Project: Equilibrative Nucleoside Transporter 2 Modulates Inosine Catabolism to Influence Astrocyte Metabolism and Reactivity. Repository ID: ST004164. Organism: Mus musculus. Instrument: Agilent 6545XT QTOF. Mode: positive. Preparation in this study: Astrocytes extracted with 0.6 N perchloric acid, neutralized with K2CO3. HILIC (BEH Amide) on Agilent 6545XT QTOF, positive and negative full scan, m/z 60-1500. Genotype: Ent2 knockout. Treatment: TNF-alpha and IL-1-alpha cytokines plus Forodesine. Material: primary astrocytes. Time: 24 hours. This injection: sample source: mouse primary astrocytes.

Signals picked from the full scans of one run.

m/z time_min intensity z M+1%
981.654 3.33 5.2e2 1 75
1108.652 3.33 3.6e2 - -
962.188 3.33 3.1e2 - -
1159.639 3.34 5.3e2 - -
1254.616 3.34 4.8e2 - -
1011.674 3.34 4.1e2 - -
336.890 3.35 1.5e3 - -
1156.641 3.35 1.3e3 1 48
826.773 3.35 9.4e2 - -
1160.636 3.35 6.8e2 - -
431.873 3.35 6.6e2 - -
1258.612 3.35 3.6e2 - -
1354.591 3.35 3.4e2 - -
137.944 3.36 1.6e3 - -
238.914 3.36 8.3e2 - -
1256.615 3.36 5.5e2 - -
140.937 3.36 4.6e2 - -
911.700 3.36 4.0e2 - -
913.199 3.36 3.0e2 - -
728.796 3.36 8.8e2 - -
1059.664 3.36 6.5e2 - -
825.777 3.36 5.7e2 - -
1010.674 3.37 5.3e2 - -
1452.569 3.39 4.1e2 - -
632.818 3.39 3.4e2 - -
434.867 3.40 4.6e2 - -
1138.670 3.40 3.2e2 - -
1118.704 3.41 1.4e3 1 40
631.822 3.41 3.6e2 - -
1116.706 3.43 1.2e3 1 54
923.753 3.43 6.1e2 - -
1022.726 3.43 6.0e2 - -
1019.730 3.43 5.9e2 - -
924.750 3.45 9.0e2 - -
1314.656 3.46 2.8e2 - -
1412.632 3.51 3.6e2 - -
1218.678 3.53 3.0e2 - -
1167.692 3.54 3.6e2 - -
1166.693 3.56 3.4e2 - -
1214.682 3.57 5.9e2 1 60
1216.680 3.60 7.3e2 1 43
632.818 3.61 2.7e2 - -
140.937 3.66 3.6e2 - -
1100.732 3.70 4.2e2 - -
808.801 3.71 8.6e2 - -
906.778 3.71 6.8e2 - -
1004.754 3.71 5.5e2 - -
1102.731 3.71 4.2e2 - -
806.803 3.71 1.6e3 - -
904.779 3.71 1.1e3 - -
710.825 3.71 8.8e2 - -
1002.755 3.71 7.4e2 - -
790.829 3.72 1.5e3 - -
596.873 3.72 1.1e3 - -
416.895 3.72 1.1e3 - -
888.805 3.72 8.9e2 - -
890.805 3.72 6.6e2 - -
986.782 3.72 5.8e2 - -
498.898 3.73 1.5e3 - -
1054.945 3.75 8.5e2 - -
1038.970 3.76 9.1e2 - -
1120.972 3.76 6.2e2 - -
1202.975 3.76 4.6e2 - -
1104.999 3.77 8.9e2 1 44
1187.001 3.77 7.2e2 - -
974.008 3.77 3.9e2 - -
1171.027 3.78 8.9e2 - -
933.005 3.78 4.9e2 - -
981.995 3.78 2.9e2 - -
1089.025 3.79 1.3e3 1 30
1022.997 3.80 1.6e3 1 22
948.981 3.80 1.2e3 1 30
866.978 3.80 1.1e3 - -
1030.983 3.80 5.7e2 - -
1046.956 3.80 5.5e2 - -
1112.984 3.80 4.9e2 - -
964.955 3.81 1.4e3 - -
890.939 3.81 1.2e3 - -
808.936 3.81 1.1e3 - -
816.923 3.81 1.1e3 - -
882.952 3.81 1.1e3 - -
898.926 3.81 1.1e3 - -
374.962 3.81 9.4e2 - -
980.928 3.81 7.2e2 - -
204.967 3.81 4.9e2 - -
480.925 3.81 1.6e3 - -
382.948 3.81 1.5e3 - -
652.918 3.81 1.5e3 - -
726.933 3.81 1.4e3 - -
734.920 3.81 1.3e3 - -
644.931 3.81 1.1e3 - -
390.936 3.81 9.8e2 - -
742.906 3.81 9.3e2 - -
824.909 3.81 6.9e2 - -
906.912 3.81 6.7e2 - -
562.929 3.82 1.6e3 - -
488.912 3.82 1.5e3 - -
586.889 3.82 1.1e3 - -
578.902 3.82 1.0e3 - -
398.922 3.82 9.8e2 - -
750.895 3.82 8.7e2 - -
660.905 3.82 8.5e2 - -
758.880 3.82 8.2e2 - -
668.891 3.82 7.8e2 - -
676.878 3.82 7.8e2 - -
430.928 3.82 6.3e2 - -
692.852 3.82 6.0e2 - -
528.905 3.82 5.6e2 - -
766.868 3.82 5.5e2 - -
512.931 3.82 5.2e2 - -
326.905 3.82 5.0e2 - -
332.894 3.83 1.4e3 - -
234.917 3.83 1.2e3 - -
496.899 3.83 1.2e3 - -
512.874 3.83 9.7e2 - -
504.886 3.83 9.6e2 - -
594.876 3.83 9.1e2 - -
414.897 3.83 7.4e2 - -
266.922 3.83 6.7e2 - -
610.850 3.83 5.7e2 - -
602.863 3.83 5.3e2 - -
446.902 3.83 5.3e2 - -
406.909 3.83 5.2e2 - -
220.941 3.83 5.0e2 - -
684.866 3.83 4.3e2 - -
242.961 3.83 4.2e2 - -
568.839 3.83 3.1e2 - -
348.868 3.84 1.4e3 - -
340.881 3.84 1.1e3 - -
528.847 3.84 7.4e2 - -
462.875 3.84 5.9e2 - -
84.964 3.84 5.3e2 - -
318.918 3.84 5.0e2 - -
618.837 3.84 4.5e2 - -
348.924 3.84 3.9e2 - -
470.862 3.84 3.9e2 - -
422.884 3.84 3.2e2 - -
78.956 3.85 1.5e3 - -
146.926 3.85 1.3e3 - -
430.870 3.85 8.0e2 - -
250.891 3.85 8.0e2 - -
282.896 3.85 6.1e2 - -
446.845 3.85 5.8e2 - -
626.824 3.85 4.2e2 - -
536.834 3.85 3.0e2 - -
372.886 3.85 3.0e2 - -
364.842 3.86 1.3e3 - -
486.836 3.86 4.8e2 - -
544.821 3.86 4.6e2 - -
356.855 3.86 4.4e2 - -
462.818 3.86 3.8e2 - -
274.910 3.86 3.5e2 - -
96.928 3.86 6.0e2 - -
290.883 3.86 5.2e2 - -
388.860 3.86 4.7e2 - -
470.805 3.86 4.2e2 - -
502.811 3.86 3.6e2 - -
412.821 3.86 3.1e2 - -
266.865 3.87 1.2e3 - -
372.829 3.87 5.8e2 - -
404.833 3.87 5.0e2 - -
380.816 3.88 6.7e2 - -
486.779 3.88 3.8e2 - -
306.857 3.89 1.1e3 - -
510.740 3.89 5.5e2 - -
428.795 3.89 5.4e2 - -
420.808 3.89 4.0e2 - -
502.752 3.89 3.3e2 - -
322.831 3.90 1.5e3 - -
526.714 3.90 4.3e2 - -
478.792 3.90 3.9e2 - -
85.910 3.90 3.6e2 - -
340.803 3.90 3.2e2 - -
282.839 3.91 1.4e3 - -
388.803 3.91 9.3e2 - -
444.769 3.91 6.0e2 - -
494.766 3.91 3.1e2 - -
338.805 3.91 1.2e3 - -
460.743 3.91 5.1e2 - -
422.749 3.91 3.3e2 - -
404.776 3.92 1.4e3 - -
406.775 3.93 4.0e2 - -
542.688 3.93 3.9e2 - -
191.040 3.95 4.3e2 - -
420.751 3.96 9.6e2 - -
162.113 3.96 5.5e2 - -
476.716 3.96 3.5e2 - -
225.132 3.96 3.2e2 - -
300.811 3.96 3.2e2 - -
284.837 3.96 2.8e2 - -
298.813 3.96 1.0e3 - -
366.907 3.96 4.5e2 - -
241.154 3.97 6.3e2 - -
96.069 3.97 4.1e2 - -
260.944 3.98 4.7e2 - -
140.126 3.99 3.9e2 - -
244.970 4.00 6.7e2 - -
222.988 4.00 5.4e2 - -
207.014 4.00 4.6e2 - -
165.054 4.00 2.9e2 - -
261.174 4.01 3.2e2 - -
147.168 4.01 2.6e2 - -
85.028 4.01 8.6e2 - -
101.070 4.01 6.8e2 - -
250.075 4.01 4.8e2 - -
134.027 4.02 1.3e3 - -
156.102 4.02 7.9e2 - -
124.087 4.02 6.9e2 - -
147.076 4.02 5.2e2 - -
70.066 4.02 3.8e2 - -
95.060 4.02 3.0e2 - -
104.071 4.03 4.3e2 - -
88.047 4.03 4.1e2 - -
159.168 4.03 3.7e2 - -
88.022 4.04 7.9e2 - -
69.034 4.04 6.7e2 - -
204.226 4.06 3.2e2 - -
300.811 4.06 2.8e2 - -
101.060 4.07 9.2e2 - -
433.084 4.07 3.5e2 - -
252.904 4.09 7.8e2 - -
286.213 4.09 4.0e2 - -
236.929 4.09 3.7e2 - -
340.966 4.10 4.5e2 - -
364.084 4.11 7.1e2 - -
126.004 4.11 5.9e2 - -
321.066 4.11 4.2e2 - -
214.948 4.11 1.2e3 - -
441.090 4.11 8.3e2 - -
561.153 4.11 7.9e2 - -
306.088 4.11 7.3e2 - -
71.073 4.11 6.2e2 - -
545.180 4.11 5.0e2 - -
268.878 4.11 4.4e2 - -
60.081 4.11 4.3e2 - -
240.099 4.12 1.1e3 - -
80.974 4.12 9.2e2 - -
262.103 4.12 7.2e2 - -
207.206 4.12 5.2e2 - -
627.171 4.12 3.9e2 - -
522.201 4.13 7.6e2 - -
657.141 4.13 5.1e2 - -
181.026 4.13 3.5e2 - -
399.042 4.14 1.5e3 - -
336.087 4.14 1.2e3 - -
426.112 4.14 1.2e3 - -
383.068 4.14 5.4e2 - -
344.073 4.14 4.5e2 - -
62.964 4.14 4.4e2 - -
403.134 4.15 1.3e3 - -
102.091 4.19 6.4e2 - -
56.049 4.19 3.9e2 - -
276.191 4.20 1.2e3 - -
100.076 4.20 6.6e2 - -
200.912 4.20 3.7e2 - -
184.180 4.20 3.3e2 - -
108.080 4.20 2.4e2 - -
358.216 4.21 9.5e2 - -
228.926 4.21 7.1e2 - -
55.054 4.21 6.3e2 - -
244.902 4.21 5.1e2 - -
463.317 4.21 3.3e2 - -
269.233 4.22 9.1e2 - -
169.133 4.22 4.8e2 - -
111.079 4.22 3.4e2 - -
124.087 4.24 6.9e2 - -
261.054 4.25 7.4e2 - -
560.090 4.25 8.0e2 - -
195.003 4.25 6.6e2 - -
113.071 4.25 4.4e2 - -
165.054 4.25 4.0e2 - -
159.077 4.25 3.2e2 - -
291.974 4.26 7.5e2 - -
276.000 4.26 5.6e2 - -
238.044 4.26 3.9e2 - -
252.904 4.26 3.0e2 - -
91.054 4.26 2.8e2 - -
96.080 4.27 1.0e3 - -
461.055 4.27 3.9e2 - -
332.146 4.27 3.2e2 - -
83.060 4.28 1.4e3 - -
556.217 4.28 5.0e2 - -
423.099 4.28 3.9e2 - -
186.197 4.30 4.4e2 - -
370.752 4.30 3.9e2 - -
77.038 4.30 2.8e2 - -
82.065 4.30 1.3e3 - -
322.106 4.31 9.0e2 - -
354.779 4.31 7.8e2 - -
153.138 4.31 6.4e2 - -
176.037 4.31 5.2e2 - -
438.722 4.31 3.9e2 - -
90.037 4.31 3.5e2 - -
130.159 4.31 3.2e2 - -
460.742 4.31 2.8e2 - -
239.223 4.32 8.1e2 - -
436.724 4.32 6.4e2 - -
75.092 4.32 3.3e2 - -
200.094 4.32 3.2e2 - -
405.208 4.33 1.3e3 - -
476.716 4.35 3.5e2 - -
300.811 4.37 3.5e2 - -
125.071 4.37 3.4e2 - -
356.777 4.38 3.4e2 - -
266.864 4.38 3.2e2 - -
113.115 4.39 9.2e2 - -
322.831 4.39 4.8e2 - -
422.749 4.40 3.4e2 - -
288.118 4.40 3.3e2 - -
100.040 4.40 3.2e2 - -
381.079 4.40 6.2e2 - -
314.786 4.41 5.0e2 - -
140.126 4.41 5.0e2 - -
204.226 4.41 4.1e2 - -
210.196 4.42 4.2e2 - -
111.080 4.42 4.1e2 - -
91.054 4.42 3.6e2 - -
172.181 4.43 9.8e2 - -
121.064 4.43 3.2e2 - -
108.081 4.44 3.7e2 - -
184.180 4.44 3.7e2 - -
199.199 4.44 3.3e2 - -
130.158 4.44 3.1e2 - -
128.126 4.45 6.8e2 - -
167.107 4.45 2.6e2 - -
225.207 4.46 9.5e2 - -
138.066 4.46 3.8e2 - -
215.138 4.47 9.7e2 - -
185.176 4.47 5.9e2 - -
348.067 4.48 7.0e2 - -
290.134 4.48 6.2e2 - -
219.025 4.48 5.6e2 - -
294.057 4.48 3.9e2 - -
78.985 4.48 2.8e2 - -
392.057 4.49 6.0e2 - -
483.035 4.49 5.0e2 - -
499.008 4.49 4.1e2 - -
536.962 4.49 3.8e2 - -
520.990 4.49 3.5e2 - -
280.092 4.49 3.0e2 - -
262.128 4.50 1.4e3 - -
481.021 4.50 9.4e2 - -
496.995 4.50 8.4e2 - -
292.041 4.50 6.7e2 - -
90.110 4.50 4.1e2 - -
534.949 4.50 3.8e2 - -
200.094 4.50 4.3e2 - -
358.052 4.50 4.3e2 - -
463.317 4.50 3.6e2 - -
518.977 4.51 4.9e2 - -
241.130 4.52 1.1e3 - -
296.116 4.52 4.4e2 - -
247.952 4.52 3.5e2 - -
218.124 4.52 3.3e2 - -
229.979 4.53 9.8e2 - -
207.997 4.53 9.7e2 - -
446.936 4.53 9.2e2 - -
186.016 4.53 4.5e2 - -
437.302 4.53 4.2e2 - -
653.925 4.53 3.5e2 - -
675.908 4.53 3.4e2 - -
430.962 4.54 1.3e3 - -
468.918 4.54 8.2e2 - -
414.988 4.54 7.6e2 - -
452.944 4.54 6.3e2 - -
113.023 4.54 6.0e2 - -
57.034 4.54 5.4e2 - -
637.952 4.54 5.1e2 - -
131.034 4.54 4.7e2 - -
192.025 4.54 4.3e2 - -
263.925 4.54 4.0e2 - -
259.113 4.54 4.0e2 - -
429.239 4.54 3.8e2 - -
109.064 4.54 3.5e2 - -
446.135 4.54 3.3e2 - -
129.102 4.55 1.6e3 - -
375.098 4.55 9.9e2 - -
345.130 4.55 3.0e2 - -
666.130 4.55 3.2e2 - -
112.099 4.56 4.9e2 - -
100.076 4.56 4.8e2 - -
338.805 4.58 3.9e2 - -
157.169 4.58 2.6e2 - -
298.813 4.59 5.9e2 - -
282.839 4.59 4.8e2 - -
354.779 4.60 3.9e2 - -
121.101 4.60 3.4e2 - -
169.086 4.60 3.2e2 - -
347.084 4.62 6.9e2 - -
139.051 4.62 2.7e2 - -
402.930 4.63 5.0e2 - -
418.905 4.63 2.7e2 - -
247.912 4.64 1.4e3 - -
215.964 4.64 8.1e2 - -
209.956 4.64 6.4e2 - -
88.039 4.64 5.3e2 - -
74.024 4.64 5.2e2 - -
440.887 4.64 4.2e2 - -
386.956 4.64 3.9e2 - -
109.101 4.64 3.1e2 - -
